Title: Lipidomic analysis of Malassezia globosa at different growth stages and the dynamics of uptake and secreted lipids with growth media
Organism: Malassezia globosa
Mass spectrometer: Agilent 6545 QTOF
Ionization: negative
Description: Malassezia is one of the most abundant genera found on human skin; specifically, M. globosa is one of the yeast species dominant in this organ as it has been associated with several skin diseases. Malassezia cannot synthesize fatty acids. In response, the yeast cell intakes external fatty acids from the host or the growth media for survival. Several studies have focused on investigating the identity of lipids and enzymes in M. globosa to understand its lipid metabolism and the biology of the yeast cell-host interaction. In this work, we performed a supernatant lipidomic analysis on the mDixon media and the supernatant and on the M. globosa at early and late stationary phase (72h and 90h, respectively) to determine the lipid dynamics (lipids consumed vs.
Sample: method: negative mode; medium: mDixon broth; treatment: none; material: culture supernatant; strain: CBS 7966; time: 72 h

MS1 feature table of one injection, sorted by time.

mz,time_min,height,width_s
133.009,21.06,1.8e3,9
116.928,21.06,1.4e3,6
501.308,21.06,9.8e2,8
824.633,21.07,1.1e3,5
335.013,21.08,1.4e3,3
558.330,21.08,9.8e2,14
162.007,21.08,1.3e3,2
255.234,21.08,9.6e2,10
415.319,21.10,1.9e3,28
219.028,21.10,1.2e3,5
532.317,21.10,9.6e2,3
207.011,21.11,1.1e3,9
312.173,21.11,1.1e3,2
142.925,21.12,1.1e3,11
129.004,21.12,1.1e3,4
149.009,21.14,9.8e2,6
1761.415,21.14,1.1e3,5
1568.331,21.15,1.5e3,6
559.328,21.16,1.1e3,12
313.080,21.16,2.1e3,5
1567.333,21.17,1.5e3,5
297.048,21.17,1.2e3,8
557.369,21.17,1.1e3,12
429.285,21.17,1.0e3,2
1453.336,21.17,1.7e3,6
1457.334,21.18,1.8e3,5
371.067,21.18,1.3e3,4
805.987,21.18,1.0e3,4
462.313,21.20,1.5e3,10
157.015,21.20,1.1e3,4
490.317,21.20,9.8e2,18
532.320,21.20,9.6e2,10
218.928,21.21,1.7e3,4
206.014,21.21,9.7e2,26
104.997,21.22,2.3e3,5
502.326,21.22,1.2e3,6
461.331,21.22,1.2e3,11
248.971,21.22,1.0e3,12
337.207,21.23,2.5e3,7
531.318,21.23,2.0e3,38
501.307,21.23,1.0e3,14
174.007,21.23,1.4e3,8
149.005,21.23,1.3e3,4
415.315,21.24,1.5e3,7
175.874,21.24,9.3e2,9
559.331,21.25,1.1e3,4
248.961,21.25,9.9e2,3
202.019,21.27,1.2e3,11
559.325,21.29,9.9e2,4
205.053,21.32,1.1e3,7
290.055,21.34,1.7e3,8
232.013,21.34,1.6e3,18
157.014,21.34,1.4e3,3
112.007,21.34,1.1e3,13
186.007,21.34,2.3e3,8
399.312,21.34,1.2e3,7
248.961,21.34,1.1e3,2
218.053,21.35,2.2e3,8
461.329,21.35,1.4e3,7
297.048,21.35,1.8e3,5
813.602,21.35,1.4e3,6
191.000,21.35,1.4e3,7
509.317,21.35,1.3e3,5
187.003,21.36,2.5e3,9
105.017,21.36,2.4e3,8
415.317,21.36,2.3e3,6
291.051,21.36,2.1e3,4
165.041,21.36,2.0e3,5
1455.334,21.36,1.7e3,3
313.218,21.36,1.3e3,5
1457.333,21.36,9.8e2,4
204.000,21.37,2.5e3,8
458.315,21.37,2.4e3,6
145.048,21.37,1.9e3,5
446.320,21.37,1.6e3,5
527.449,21.37,1.5e3,4
607.461,21.37,1.0e3,3
501.362,21.37,1.0e3,8
371.066,21.37,9.9e2,3
416.326,21.37,2.1e3,4
313.079,21.37,1.9e3,5
413.309,21.37,1.6e3,5
428.272,21.37,1.6e3,2
161.004,21.37,1.1e3,7
456.304,21.38,2.1e3,4
418.326,21.38,1.5e3,5
444.322,21.38,1.3e3,5
431.301,21.38,1.0e3,5
104.021,21.38,1.5e3,3
453.291,21.38,1.4e3,6
114.005,21.38,1.1e3,8
260.009,21.38,1.1e3,3
472.317,21.39,1.7e3,13
275.056,21.39,1.4e3,7
202.999,21.39,1.2e3,8
769.622,21.39,9.7e2,6
412.312,21.39,9.7e2,4
115.002,21.39,1.5e3,8
128.999,21.39,1.4e3,10
274.059,21.39,1.1e3,6
261.005,21.40,2.1e3,5
113.003,21.40,1.3e3,7
128.002,21.40,9.5e2,8
457.320,21.40,1.2e3,3
415.318,21.44,1.7e3,2
755.532,21.46,1.1e3,4
284.269,21.47,1.0e3,3
139.007,21.48,1.2e3,4
132.867,21.48,9.7e2,5
174.007,21.51,1.5e3,4
257.937,21.51,1.0e3,14
542.320,21.51,1.0e3,29
206.014,21.51,1.0e3,7
543.318,21.55,1.7e3,2
145.898,21.56,9.7e2,3
147.009,21.57,1.7e3,5
128.999,21.58,1.2e3,7
415.316,21.59,1.6e3,25
207.010,21.59,1.3e3,4
157.015,21.61,9.6e2,2
234.027,21.61,9.6e2,6
824.633,21.63,1.0e3,15
146.013,21.64,1.1e3,3
202.020,21.64,1.0e3,1
175.873,21.64,9.8e2,6
162.007,21.65,1.1e3,5
461.328,21.65,1.0e3,4
415.321,21.65,1.4e3,4
501.307,21.67,1.1e3,8
218.928,21.68,1.2e3,8
1834.430,21.69,9.9e2,6
165.041,21.69,2.4e3,7
248.972,21.70,1.2e3,11
313.080,21.70,1.7e3,5
1175.778,21.70,1.2e3,53
240.061,21.71,1.3e3,2
248.960,21.72,1.2e3,4
756.627,21.74,1.3e3,11
559.328,21.74,1.2e3,23
170.833,21.75,1.1e3,27
102.005,21.76,1.4e3,9
128.999,21.77,1.4e3,8
178.998,21.77,1.0e3,4
460.335,21.77,1.0e3,4
232.013,21.77,1.4e3,5
104.001,21.78,1.3e3,4
461.330,21.78,1.3e3,2
248.962,21.78,1.1e3,2
1028.870,21.79,9.3e2,7
312.173,21.79,1.1e3,21
207.011,21.79,1.0e3,12
1646.344,21.80,9.3e2,7
1641.349,21.81,1.6e3,5
202.019,21.82,1.2e3,4
413.310,21.82,9.6e2,6
1531.354,21.82,2.0e3,6
297.048,21.82,1.5e3,7
217.013,21.82,9.7e2,10
223.028,21.83,2.4e3,6
143.901,21.83,2.2e3,8
531.318,21.83,1.9e3,24
142.925,21.83,9.3e2,9
1527.356,21.83,1.9e3,6
248.961,21.84,1.0e3,4
513.328,21.85,1.1e3,3
501.308,21.85,1.0e3,17
487.354,21.85,1.9e3,6
118.996,21.88,1.7e3,5
462.314,21.88,1.5e3,15
501.361,21.88,1.0e3,5
129.001,21.88,9.9e2,6
955.971,21.89,1.7e3,3
235.022,21.89,9.4e2,4
105.018,21.89,1.5e3,2
189.023,21.89,9.3e2,9
190.019,21.90,1.8e3,2
163.003,21.90,1.1e3,7
460.315,21.90,2.5e3,8
490.319,21.90,1.2e3,9
157.013,21.91,1.4e3,8
381.233,21.91,1.1e3,4
472.384,21.93,1.1e3,3
532.319,21.93,9.3e2,10
530.321,21.94,1.5e3,32
339.328,21.94,1.1e3,5
429.286,21.95,1.0e3,3
235.024,21.95,9.6e2,7
516.324,21.96,2.0e3,22
139.007,21.96,1.8e3,6
168.836,21.97,1.0e3,5
429.304,21.98,1.5e3,13
825.630,21.99,1.4e3,25
206.014,21.99,1.2e3,2
218.032,22.03,1.0e3,2
248.961,22.03,9.4e2,4
416.325,22.04,2.2e3,9
769.624,22.04,1.2e3,2
418.326,22.04,1.8e3,7
157.014,22.05,1.2e3,11
414.312,22.05,9.8e2,6
240.061,22.05,9.3e2,5
191.001,22.05,2.3e3,5
224.029,22.05,9.8e2,7
232.013,22.06,2.1e3,3
413.310,22.06,1.9e3,7
529.463,22.06,1.6e3,5
500.365,22.06,1.6e3,6
528.452,22.06,1.1e3,5
567.380,22.06,1.0e3,7
471.333,22.06,1.0e3,13
474.316,22.06,2.5e3,7
1529.355,22.06,2.4e3,5
453.291,22.06,2.3e3,7
205.052,22.06,1.6e3,6
274.060,22.06,1.1e3,4
530.468,22.06,9.8e2,3
305.048,22.06,9.3e2,9
186.007,22.07,2.1e3,6
446.320,22.07,2.1e3,7
431.301,22.07,1.8e3,5
201.055,22.07,1.2e3,5
607.461,22.07,1.1e3,4
509.317,22.08,1.7e3,7
202.999,22.08,1.6e3,2
261.004,22.08,1.6e3,4
1527.354,22.08,1.5e3,5
813.602,22.08,1.2e3,5
448.316,22.08,1.1e3,5
284.269,22.08,1.1e3,7
265.052,22.08,1.0e3,4
527.449,22.08,2.5e3,6
115.002,22.08,2.4e3,6
1528.354,22.08,2.3e3,4
487.362,22.08,1.6e3,6
713.622,22.08,1.3e3,5
260.008,22.08,1.3e3,5
566.382,22.09,2.5e3,6
371.067,22.09,1.7e3,5
444.322,22.09,1.6e3,7
399.313,22.09,1.3e3,8
104.021,22.09,1.1e3,8
114.005,22.09,1.1e3,5
412.313,22.09,9.6e2,6
275.056,22.09,1.4e3,6
272.984,22.09,9.4e2,8
461.330,22.10,1.7e3,9
134.895,22.10,1.6e3,4
313.218,22.10,1.5e3,6
144.052,22.10,1.2e3,7
399.294,22.10,1.2e3,5
145.049,22.11,2.3e3,9
472.317,22.11,2.2e3,9
415.319,22.12,2.1e3,20
203.017,22.13,1.1e3,3
206.013,22.16,1.1e3,7
157.011,22.16,1.0e3,11
218.032,22.18,1.1e3,2
1747.415,22.18,1.0e3,4
240.061,22.18,9.3e2,5
1057.225,22.19,9.4e2,3
1056.727,22.21,9.8e2,6
248.962,22.21,1.0e3,5
129.001,22.24,1.3e3,3
559.330,22.24,1.1e3,4
755.532,22.25,1.0e3,3
559.311,22.27,1.0e3,3
161.005,22.27,1.3e3,9
248.972,22.27,9.6e2,10
490.319,22.29,1.1e3,15
461.331,22.30,1.1e3,9
517.324,22.30,9.3e2,2
309.174,22.32,9.9e2,6
192.014,22.33,9.4e2,4
206.013,22.33,9.3e2,3
531.318,22.35,1.9e3,28
203.017,22.36,1.2e3,11
755.533,22.36,9.5e2,6
257.938,22.37,1.0e3,6
1719.366,22.39,1.5e3,6
559.310,22.39,1.1e3,3
312.173,22.39,1.0e3,5
783.565,22.39,9.5e2,4
339.329,22.39,1.0e3,3
516.324,22.40,2.1e3,27
517.321,22.40,1.3e3,28
1720.367,22.40,1.1e3,5
1602.375,22.41,2.5e3,5
156.014,22.41,1.1e3,7
297.048,22.41,1.7e3,6
1715.369,22.42,1.3e3,6
371.067,22.42,1.1e3,6
1601.375,22.42,1.8e3,6
162.007,22.43,1.3e3,3
530.321,22.44,1.6e3,31
490.315,22.44,1.2e3,16
248.961,22.44,1.0e3,6
415.316,22.46,1.9e3,17
559.328,22.47,1.2e3,10
559.312,22.47,1.0e3,6
415.321,22.47,1.7e3,6
607.460,22.47,1.0e3,7
234.026,22.48,9.4e2,5
163.004,22.49,1.4e3,6
501.307,22.49,1.2e3,22
157.013,22.49,1.8e3,4
118.900,22.49,1.0e3,11
116.928,22.50,1.6e3,7
463.321,22.50,1.1e3,3
255.234,22.51,1.0e3,5
557.369,22.51,1.0e3,11
128.998,22.52,1.9e3,5
147.009,22.52,1.7e3,2
513.329,22.52,1.1e3,8
297.153,22.53,1.4e3,5
462.314,22.55,1.7e3,4
461.330,22.55,1.4e3,5
415.309,22.56,1.6e3,8
415.323,22.56,1.5e3,3
490.322,22.56,9.4e2,6
503.322,22.56,9.6e2,7
118.996,22.57,1.3e3,11
104.000,22.59,1.2e3,2
340.204,22.59,9.6e2,10
139.007,22.60,1.3e3,6
103.002,22.60,2.4e3,4
255.234,22.60,1.2e3,4
217.014,22.60,9.6e2,4
825.631,22.61,1.2e3,13
532.320,22.62,1.2e3,15
128.998,22.62,1.2e3,2
163.003,22.62,1.1e3,2
1093.729,22.64,1.0e3,3
1094.736,22.65,1.2e3,3
136.892,22.66,1.1e3,10
487.359,22.67,1.6e3,2
128.999,22.67,1.3e3,7
235.024,22.67,9.6e2,2
527.449,22.67,2.4e3,9
275.058,22.67,1.3e3,3
241.057,22.67,9.7e2,7
444.322,22.68,1.5e3,10
431.301,22.68,1.5e3,8
202.999,22.68,1.2e3,3
430.305,22.68,9.6e2,9
416.325,22.69,2.4e3,9
371.067,22.69,1.8e3,6
224.030,22.69,1.6e3,6
1529.355,22.69,1.1e3,6
399.294,22.69,1.1e3,8
149.009,22.69,9.8e2,10
191.000,22.69,2.2e3,4
509.318,22.69,1.8e3,8
399.313,22.69,1.5e3,9
260.008,22.69,1.3e3,9
528.452,22.69,1.1e3,10
129.021,22.69,1.0e3,10
284.268,22.69,1.0e3,3
232.012,22.70,1.9e3,14
1601.374,22.70,1.5e3,7
607.460,22.70,1.2e3,7
274.060,22.70,1.2e3,13
298.048,22.70,1.1e3,5
1606.369,22.70,1.1e3,7
166.041,22.70,1.0e3,7
186.007,22.70,2.3e3,9
529.465,22.70,2.2e3,5
452.296,22.70,1.7e3,8
261.004,22.70,1.6e3,6
1530.352,22.70,1.2e3,5
1528.354,22.70,1.1e3,6
319.100,22.70,1.0e3,3
165.001,22.70,9.4e2,8
453.290,22.71,2.3e3,8
500.365,22.71,2.0e3,7
144.052,22.71,1.5e3,6
201.056,22.71,1.5e3,3
275.056,22.71,1.5e3,10
304.051,22.71,1.4e3,3
114.005,22.71,1.4e3,6
231.015,22.71,1.1e3,5
543.443,22.71,1.1e3,4
510.319,22.71,1.0e3,8
173.061,22.71,1.0e3,5
415.323,22.71,1.7e3,7
502.365,22.71,1.7e3,7
713.622,22.71,1.5e3,5
414.311,22.71,1.2e3,11
265.052,22.71,9.7e2,7
1822.436,22.71,9.3e2,5
132.868,22.72,1.5e3,4
313.218,22.72,1.4e3,6
1175.778,22.72,1.3e3,30
305.048,22.72,1.2e3,8
247.062,22.72,1.0e3,12
1530.361,22.72,9.6e2,3
217.055,22.73,1.1e3,6
783.564,22.74,1.0e3,13
139.007,22.74,1.7e3,3
299.202,22.74,9.9e2,3
415.316,22.75,2.0e3,16
